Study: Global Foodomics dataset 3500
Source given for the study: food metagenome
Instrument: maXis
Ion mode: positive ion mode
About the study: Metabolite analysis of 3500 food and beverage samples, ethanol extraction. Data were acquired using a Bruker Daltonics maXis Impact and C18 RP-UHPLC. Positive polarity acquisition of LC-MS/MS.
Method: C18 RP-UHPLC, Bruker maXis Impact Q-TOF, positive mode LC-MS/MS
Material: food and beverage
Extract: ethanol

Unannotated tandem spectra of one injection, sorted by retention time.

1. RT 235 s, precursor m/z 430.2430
<peak_mz>430.2443 217.1262 216.1209 159.0629 123.1150 115.0366 99.0433</peak_mz>
<ab>0.10 0.12 1.00 0.29 0.15 0.18 0.04</ab>

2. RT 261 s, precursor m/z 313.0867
<peak_mz>311.0764 245.1038 230.0752 218.0219 173.0559 157.0743 156.0748 156.0088 154.0581 141.0497 109.0448 108.0426 92.0488</peak_mz>
<ab>0.19 0.11 0.06 0.06 0.08 0.06 1.00 0.27 0.14 0.06 0.06 0.32 0.10</ab>

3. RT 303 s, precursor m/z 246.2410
<peak_mz>246.2413 229.2398 228.2309 202.2141 184.2030 106.0848 88.0746</peak_mz>
<ab>1.00 0.03 0.21 0.04 0.08 0.07 0.11</ab>

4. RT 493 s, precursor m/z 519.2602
<peak_mz>519.2615 364.1722 363.1704 308.1151 307.1112 251.0461</peak_mz>
<ab>1.00 0.04 0.13 0.04 0.11 0.07</ab>

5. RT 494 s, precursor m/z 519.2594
<peak_mz>519.2598 363.1653 307.1115 251.0445</peak_mz>
<ab>1.00 0.12 0.06 0.06</ab>

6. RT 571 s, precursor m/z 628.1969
<peak_mz>625.0355 429.0872 373.0818 372.0973 371.0996 361.0226 360.0266 359.0257 357.0639 356.0677 355.0678 300.0610 299.0598 297.0776 286.0088 285.0091 281.0478 266.9977 225.0402 224.0627 223.0604 167.0546</peak_mz>
<ab>0.06 0.08 0.10 0.07 0.26 0.08 0.07 0.22 0.24 0.37 1.00 0.13 0.50 0.06 0.11 0.37 0.15 0.10 0.25 0.12 0.64 0.08</ab>

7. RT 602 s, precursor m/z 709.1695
<peak_mz>709.1694 707.1700 184.0700</peak_mz>
<ab>0.39 1.00 0.24</ab>

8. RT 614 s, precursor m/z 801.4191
<peak_mz>660.5312 659.5208 635.5100 634.5104 633.5055 495.4414 383.3154 355.2835 184.0713</peak_mz>
<ab>0.07 0.13 0.10 0.43 1.00 0.05 0.05 0.04 0.22</ab>

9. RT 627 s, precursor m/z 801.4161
<peak_mz>799.6787 660.5266 659.5213 635.5145 634.5114 633.5079 383.3175 355.2866 184.0687</peak_mz>
<ab>0.05 0.09 0.13 0.07 0.36 1.00 0.06 0.05 0.07</ab>

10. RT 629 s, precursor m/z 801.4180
<peak_mz>659.5195 635.5093 634.5096 633.5072 383.3160</peak_mz>
<ab>0.09 0.13 0.48 1.00 0.05</ab>

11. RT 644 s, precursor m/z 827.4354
<peak_mz>661.5257 660.5265 659.5220</peak_mz>
<ab>0.10 0.45 1.00</ab>

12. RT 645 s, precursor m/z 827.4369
<peak_mz>661.5314 660.5253 659.5226 549.4802</peak_mz>
<ab>0.10 0.46 1.00 0.04</ab>

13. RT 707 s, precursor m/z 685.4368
<peak_mz>685.4363</peak_mz>
<ab>1.00</ab>

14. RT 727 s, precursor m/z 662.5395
<peak_mz>662.5463 495.4464 467.4093 439.3784 433.3199 411.3485 383.3113</peak_mz>
<ab>1.00 0.12 0.18 0.16 0.15 0.26 0.36</ab>

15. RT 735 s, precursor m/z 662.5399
<peak_mz>662.5437 546.4603 545.4526 524.4799 523.4768 433.3271 412.3451 411.3476 406.3004 405.2979 384.3153 383.3158 211.1995 109.0990 99.0808</peak_mz>
<ab>1.00 0.06 0.08 0.13 0.35 0.08 0.10 0.28 0.07 0.18 0.10 0.37 0.07 0.06 0.05</ab>

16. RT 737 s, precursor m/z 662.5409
<peak_mz>662.5425 546.4508 545.4520 524.4783 523.4706 433.3239 411.3466 406.3008 405.2965 384.3218 383.3113 99.0785</peak_mz>
<ab>1.00 0.08 0.20 0.10 0.23 0.13 0.24 0.05 0.12 0.06 0.37 0.13</ab>

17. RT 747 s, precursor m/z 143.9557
<peak_mz>131.9584 123.9610 122.9679 121.9634 103.9612 64.9257 62.9283</peak_mz>
<ab>0.35 0.14 0.05 1.00 0.04 0.05 0.34</ab>

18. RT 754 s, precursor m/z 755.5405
<peak_mz>689.5640 688.5541 687.5560 577.5240</peak_mz>
<ab>0.13 0.38 1.00 0.06</ab>

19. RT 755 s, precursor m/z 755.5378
<peak_mz>689.5598 688.5588 687.5534 599.4991 578.5209 383.3139</peak_mz>
<ab>0.11 0.47 1.00 0.06 0.07 0.05</ab>
